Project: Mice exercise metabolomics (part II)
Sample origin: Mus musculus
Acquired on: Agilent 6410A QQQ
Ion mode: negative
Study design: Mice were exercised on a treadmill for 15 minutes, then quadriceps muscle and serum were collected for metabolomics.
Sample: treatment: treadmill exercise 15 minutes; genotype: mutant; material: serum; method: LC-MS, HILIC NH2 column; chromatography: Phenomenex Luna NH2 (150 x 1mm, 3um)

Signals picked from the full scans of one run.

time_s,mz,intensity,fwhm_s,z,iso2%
186,307.196,1.5e4,8,1,-
186,381.240,4.3e3,10,1,-
187,747.520,2.0e5,10,1,13
187,745.504,1.9e4,9,-,-
187,337.206,5.1e3,9,1,-
188,805.480,4.7e3,12,-,-
189,721.503,8.4e3,9,1,19
189,719.488,4.0e3,9,1,-
191,293.180,5.2e4,7,1,7
191,323.191,6.8e3,11,1,-
191,367.220,4.3e3,9,1,11
192,279.040,1.4e4,29,-,-
193,309.175,8.3e3,7,1,-
193,353.203,6.0e3,8,1,-
193,281.037,5.4e3,27,1,-
194,243.064,6.5e3,29,1,-
195,279.164,3.2e4,9,1,7
196,339.200,2.7e4,10,1,9
197,248.973,7.6e3,53,-,-
197,247.042,5.5e3,50,-,-
199,265.149,9.3e4,10,1,6
201,325.185,1.7e5,10,1,7
204,183.012,6.3e3,13,-,-
206,215.033,6.1e4,60,1,37
207,311.169,2.2e5,10,1,7
209,239.068,6.2e3,8,1,-
210,337.311,5.4e3,13,1,-
212,297.153,5.9e4,10,1,8
217,297.280,7.1e3,14,1,-
217,499.364,4.0e3,15,1,-
217,355.267,4.0e3,9,1,-
218,912.569,3.2e4,19,1,13
218,285.103,4.1e3,324,-,-
218,181.072,4.0e3,65,-,-
219,309.280,3.1e4,13,1,-
220,909.552,1.4e5,18,1,-
220,331.263,1.7e4,13,1,-
220,363.211,1.0e4,14,1,-
221,911.564,7.2e4,19,-,-
221,365.216,5.6e3,13,1,-
222,327.234,3.1e5,14,1,-
223,329.249,8.5e4,15,1,-
224,907.534,6.0e3,22,1,-
225,885.553,6.8e5,20,1,25
225,307.264,1.5e4,15,1,-
225,295.264,4.7e3,16,1,-
226,283.265,4.6e5,15,1,2
228,305.248,3.2e4,13,1,-
229,209.086,2.0e4,14,1,-
229,339.208,4.3e3,17,1,-
229,871.536,4.1e3,15,1,-
230,303.234,1.9e5,11,1,-
230,883.535,3.5e4,15,1,-
230,943.509,5.6e3,34,1,62
231,881.519,1.1e4,15,1,-
231,317.226,4.9e3,13,1,-
232,281.250,9.6e5,12,1,-
232,377.236,4.2e3,12,1,-
233,861.550,3.8e4,11,1,-
233,269.249,2.4e4,13,1,-
233,461.312,4.2e3,11,1,-
234,301.218,2.8e4,13,1,-
234,857.520,2.3e4,12,1,-
234,859.532,1.3e4,11,1,-
235,837.549,1.8e4,12,1,13
237,279.234,5.1e5,13,1,-
237,835.534,3.4e4,11,1,-
237,833.519,1.4e4,12,1,-
237,89.026,6.0e3,45,-,-
237,195.070,4.2e3,11,-,-
238,267.234,1.0e4,13,1,-
240,255.234,1.0e6,13,1,2
240,277.218,2.3e4,15,1,-
240,351.221,6.9e3,12,1,-
240,435.296,4.0e3,13,1,-
241,809.518,6.3e3,14,1,16
245,310.127,2.3e4,24,-,-
245,369.119,4.1e3,20,1,-
246,253.218,9.0e4,16,1,-
248,367.106,3.2e4,23,1,-
248,241.218,1.9e4,17,1,-
248,89.035,4.4e3,5,-,-
249,131.087,5.2e3,13,-,-
250,366.109,7.6e3,22,-,-
257,509.288,4.1e3,20,1,-
258,227.202,3.8e4,18,1,2
259,157.037,4.5e3,37,-,-
261,239.129,5.6e3,18,1,-
262,895.319,5.9e3,69,1,76
270,166.038,9.6e3,62,-,-
271,213.186,4.1e3,20,-,-
275,131.066,1.2e4,60,-,-
278,261.132,5.2e3,50,-,-
279,299.091,5.4e3,63,-,-
280,690.316,4.6e3,42,1,-
282,88.042,1.6e5,60,1,-
286,283.114,1.7e4,61,-,-
287,130.064,2.0e5,60,-,-
287,199.171,6.5e3,22,1,-
290,112.052,6.3e3,62,1,-
290,472.178,6.1e3,56,-,-
298,116.072,1.3e4,42,-,-
301,291.168,9.2e3,34,-,-
303,188.022,7.2e3,92,-,-
306,387.166,5.0e3,41,-,-
310,114.057,8.8e3,33,-,-
311,239.078,3.9e3,35,-,-
312,293.176,2.0e4,22,1,4
312,329.151,4.0e3,23,1,38
314,179.057,1.2e4,43,1,-
314,196.075,5.8e3,42,-,-
315,146.083,8.5e3,41,-,-
316,164.073,2.9e4,28,-,-
318,203.084,1.2e4,23,1,-
322,171.140,6.3e3,31,1,-
329,148.045,6.2e3,38,-,-
330,292.073,9.6e3,45,-,-
332,242.081,1.0e4,41,-,-
332,316.117,5.7e3,44,-,-
337,377.086,2.8e4,51,-,-
338,315.255,4.0e3,29,-,-
340,379.085,1.0e4,55,-,-
341,139.008,8.1e3,19,-,-
342,378.090,4.3e3,53,-,-
344,872.638,4.1e3,26,1,24
346,1179.737,5.7e3,56,1,28
354,157.124,3.6e4,24,1,1
354,882.528,7.5e3,19,1,-
355,135.033,1.6e4,36,-,-
355,848.545,6.5e3,21,1,30
358,880.514,9.7e3,20,1,-
359,818.535,4.8e3,21,1,-
365,892.489,5.2e3,28,1,66
366,834.531,4.5e5,21,1,27
366,856.512,4.9e3,28,1,-
373,832.514,1.4e4,15,1,-
375,810.530,4.1e4,13,1,-
376,820.517,6.2e3,13,1,-
377,812.543,2.6e4,14,1,24
377,830.498,4.6e3,14,1,-
380,791.515,5.0e3,6,1,15
381,599.321,2.2e4,13,1,8
383,806.498,3.9e4,12,1,-
384,143.109,7.3e3,14,-,-
386,788.545,1.1e5,15,1,15
389,786.530,5.1e4,13,1,-
390,619.289,1.3e4,12,1,16
393,848.544,1.9e4,13,1,24
395,171.105,6.0e3,11,1,-
397,824.545,4.5e3,12,1,24
399,760.514,1.0e4,13,1,-
399,329.192,8.9e3,11,1,-
402,243.047,5.0e3,12,-,-
409,129.094,4.6e3,14,-,-
410,248.974,5.9e3,107,-,-
411,145.089,7.2e3,10,-,-
414,175.095,4.9e3,5,-,-
421,175.044,1.7e4,318,-,-
421,207.070,1.4e4,328,-,-
426,268.078,3.9e3,45,1,-
427,321.096,4.0e3,9,-,-
428,182.014,8.6e4,10,1,6
428,149.988,7.7e3,9,-,-
428,183.016,5.0e3,6,-,-
433,303.052,5.4e3,48,1,41
435,172.100,4.7e3,10,-,-
436,267.075,2.7e4,48,-,-
436,115.078,6.9e3,11,1,-
437,139.986,4.2e3,18,-,-
444,261.059,4.0e3,29,-,-
449,242.177,3.8e4,12,1,2
451,278.153,4.9e3,12,-,-
457,180.067,3.3e4,24,1,-
458,140.988,5.4e3,8,-,-
458,261.057,4.6e3,36,-,-
459,539.139,9.5e3,85,1,-
465,247.042,1.8e4,53,-,-
465,249.038,7.8e3,45,-,-
468,181.967,6.2e3,12,-,-
474,271.005,2.8e4,18,1,-
475,286.979,7.0e3,17,1,-
476,537.007,4.9e3,17,-,-
477,521.033,1.4e4,19,1,25
477,771.062,1.1e4,25,-,-
478,628.176,1.0e4,52,1,14
478,646.047,5.2e3,19,1,-
479,773.039,4.1e3,7,-,-
482,896.077,9.3e3,50,1,43
482,771.478,7.5e3,24,2,-
484,117.056,8.0e3,11,-,-
485,772.484,6.1e3,25,-,-
485,1146.107,5.0e3,43,-,-
488,772.986,4.4e3,7,2,-
490,773.011,4.3e3,16,-,-
493,877.094,1.5e4,29,-,-
493,1003.107,6.5e3,28,-,-
494,1126.622,7.4e3,25,2,-
495,626.063,2.3e4,34,1,14
495,127.008,4.4e3,24,-,-
496,249.023,2.4e5,31,1,10
496,1188.629,1.4e4,24,1,13
496,1062.116,1.1e4,25,2,-
496,1002.110,8.8e3,29,-,-
496,937.600,6.4e3,25,1,-
497,124.008,2.7e6,29,1,5
497,499.052,2.1e5,35,1,20
497,874.096,1.8e5,30,1,36
497,999.110,7.7e4,28,1,42
497,374.037,1.9e4,36,1,17
497,1124.623,1.5e4,24,1,-
498,749.081,1.6e5,32,1,30
498,624.066,8.4e4,34,1,-
498,1124.125,7.5e4,26,1,-
498,1061.616,2.0e4,24,1,54
498,79.958,1.7e4,28,-,-
498,936.601,7.7e3,24,2,-
498,1128.120,7.5e3,26,-,-
498,1189.129,7.2e3,24,2,-
499,1186.630,2.0e4,24,2,-
499,747.479,1.4e4,25,2,-
499,878.090,1.1e4,30,-,-
499,753.076,7.0e3,34,1,10
500,1063.115,1.1e4,25,1,15
502,734.471,4.1e3,25,-,-
505,748.485,1.6e4,33,-,-
509,735.477,5.7e3,34,2,-
511,1021.092,7.1e3,45,-,-
512,749.491,9.1e3,30,-,-
513,166.017,1.8e4,10,-,-
514,773.049,4.1e3,20,1,17
515,118.051,5.5e3,23,-,-
518,131.083,8.0e3,21,-,-
519,152.003,1.5e4,13,-,-
519,537.007,4.8e3,24,1,30
520,174.089,8.6e3,23,-,-
521,271.004,2.7e4,32,1,11
521,196.029,2.2e4,12,1,6
522,286.978,7.2e3,32,1,-
522,736.484,5.2e3,38,2,-
523,723.478,9.3e3,30,-,-
523,178.018,8.4e3,12,1,-
523,749.996,4.4e3,22,-,-
529,723.980,7.3e3,31,-,-
529,737.492,4.7e3,37,2,-
533,292.059,4.2e3,21,-,-
534,124.998,2.0e4,11,-,-
534,128.038,4.6e3,25,-,-
535,145.063,1.6e5,24,1,1
535,724.486,1.2e4,36,2,-
535,181.967,5.0e3,29,-,-
537,203.021,4.6e3,19,-,-
538,127.052,1.4e4,24,-,-
542,261.135,3.0e4,15,1,3
544,297.111,7.4e3,13,1,32
544,346.120,4.0e3,16,-,-
546,725.492,8.0e3,44,2,-
547,980.017,5.2e4,398,1,-
547,966.001,5.5e3,397,-,-
552,126.014,4.0e3,4,-,-
553,207.079,9.2e3,4,-,-
554,249.046,7.7e3,4,1,-
557,955.972,2.0e4,144,-,-
557,957.970,7.0e3,428,-,-
558,725.994,4.4e3,26,-,-
564,248.974,6.1e3,278,-,-
567,249.038,1.2e4,29,1,-
569,524.300,4.0e3,10,1,-
570,261.057,7.6e3,29,1,40
571,568.269,5.7e3,10,-,-
572,247.042,2.6e4,30,1,-
577,208.935,5.7e3,13,1,50
579,701.191,4.0e3,29,1,37
580,154.063,5.0e4,18,1,1
582,247.117,1.2e4,11,1,-
583,131.047,1.6e4,14,1,-
583,202.054,4.4e3,8,-,-
585,270.976,6.9e3,14,-,-
586,298.990,7.0e3,12,-,-
586,288.987,5.5e3,13,-,-
588,221.012,3.6e4,20,-,-
588,956.975,4.2e3,203,-,-
590,148.990,4.1e3,21,-,-
591,222.015,4.5e3,20,-,-
593,114.024,5.3e3,24,-,-
594,187.043,4.8e5,22,1,2
594,186.046,1.1e5,22,-,-
594,115.021,1.9e4,23,1,-
594,214.048,5.4e3,23,-,-
595,89.025,4.9e3,20,-,-
598,293.034,2.1e4,13,1,7
599,201.039,1.8e4,13,1,2
600,1010.028,1.9e4,15,1,6
601,313.048,5.0e3,28,-,-
603,351.129,1.1e4,13,1,5
604,517.193,1.3e4,16,1,12
604,779.297,5.9e3,15,1,-
605,386.112,4.2e3,22,-,-
606,239.116,8.7e5,19,1,1
606,479.238,1.4e5,14,1,5
606,168.078,2.5e4,20,1,-
606,195.126,1.6e4,19,1,-
607,501.220,1.4e5,16,1,4
607,763.324,2.9e4,15,1,9
607,166.099,1.2e4,20,-,-
607,1025.428,7.7e3,15,1,17
610,321.119,6.4e3,20,-,-
612,261.097,6.8e3,21,-,-
612,232.071,4.5e3,28,-,-
613,297.074,5.1e4,33,1,35
613,559.178,1.4e4,23,1,38
613,821.282,5.2e3,20,1,38
616,189.043,4.5e3,10,1,-
616,617.136,4.0e3,17,1,72
619,355.033,8.8e3,26,1,69
622,218.104,6.8e4,10,1,1
622,254.081,5.7e3,10,1,44
631,128.036,1.3e4,10,-,-
635,247.043,6.5e3,42,1,-
646,146.047,5.5e3,11,-,-
648,59.015,6.0e3,99,-,-
658,141.018,2.1e4,92,-,-
664,305.040,6.8e3,18,1,36
665,283.059,4.9e4,18,1,35
665,247.080,1.9e4,15,1,-
665,154.063,1.3e4,18,1,-
665,343.015,7.5e3,20,1,22
665,721.276,6.4e3,10,1,10
665,589.105,5.8e3,12,1,69
666,225.100,4.1e5,16,1,1
666,473.188,4.3e4,11,1,4
666,531.147,1.4e4,13,1,40
666,341.017,1.1e4,21,-,-
667,451.206,1.1e4,15,1,5
667,307.103,8.9e3,15,1,-
668,181.110,1.2e4,16,1,-
682,247.043,7.3e3,5,-,-
692,135.031,7.6e3,20,-,-
706,203.104,4.3e3,12,-,-
711,245.044,5.1e3,13,-,-
713,207.071,5.1e3,57,1,-
714,966.001,7.1e3,378,-,-
714,697.490,6.2e3,10,1,-
732,673.481,4.1e3,16,1,20
733,151.027,4.7e4,14,1,-
734,669.458,2.1e4,10,1,18
735,145.099,3.9e3,34,1,-
743,655.443,8.1e3,10,1,15
745,290.089,7.5e3,10,1,-
746,195.052,4.3e3,11,-,-
750,247.043,1.4e4,107,-,-
756,249.039,6.3e3,92,-,-
758,324.094,4.1e3,9,-,-
777,286.913,5.0e3,89,-,-
778,208.936,9.0e3,65,-,-
780,197.809,4.5e3,103,-,-
785,232.926,7.6e3,84,-,-
786,210.933,4.4e3,63,-,-
790,197.809,4.6e3,21,-,-
792,132.032,5.4e4,8,1,1
796,167.022,2.2e4,9,-,-
801,168.028,9.9e3,11,1,-
802,146.048,3.0e5,8,1,1
802,128.037,2.9e4,9,1,-
802,168.030,1.1e4,8,1,-
802,315.084,9.9e3,9,-,-
802,331.057,9.1e3,8,1,11
802,204.007,9.1e3,10,-,-
802,206.004,4.3e3,10,-,-
803,184.003,6.9e3,10,-,-
813,540.054,1.3e4,9,1,6
814,662.101,6.2e3,10,1,10
834,249.039,5.3e3,156,-,-
840,248.976,4.1e3,23,-,-
847,621.334,4.0e3,14,1,-
848,621.337,4.9e3,10,1,-
853,255.237,4.7e3,9,-,-
882,140.014,6.1e3,8,1,-
885,236.863,5.0e3,65,-,-
898,255.235,4.7e3,101,-,-
900,154.918,4.6e3,84,-,-
913,417.966,7.8e3,14,1,63
914,306.079,2.2e5,12,1,6
914,344.034,4.2e4,14,1,14
914,328.060,7.2e3,15,-,-
914,651.116,4.5e3,11,1,25
915,272.091,8.9e3,13,1,-
927,248.975,5.1e3,100,-,-
928,431.230,3.4e4,9,1,6
929,417.215,1.8e4,8,1,7
930,403.199,9.0e3,8,-,-
939,248.973,4.8e3,7,-,-
944,232.926,4.1e3,23,-,-
952,172.960,6.1e3,154,1,-
952,188.060,5.1e3,6,-,-
953,188.059,4.2e3,8,-,-
955,174.043,2.4e4,7,-,-
958,145.052,5.1e3,7,-,-
958,215.130,4.5e3,4,-,-
961,613.144,6.9e3,7,1,8
964,135.039,5.7e3,9,-,-
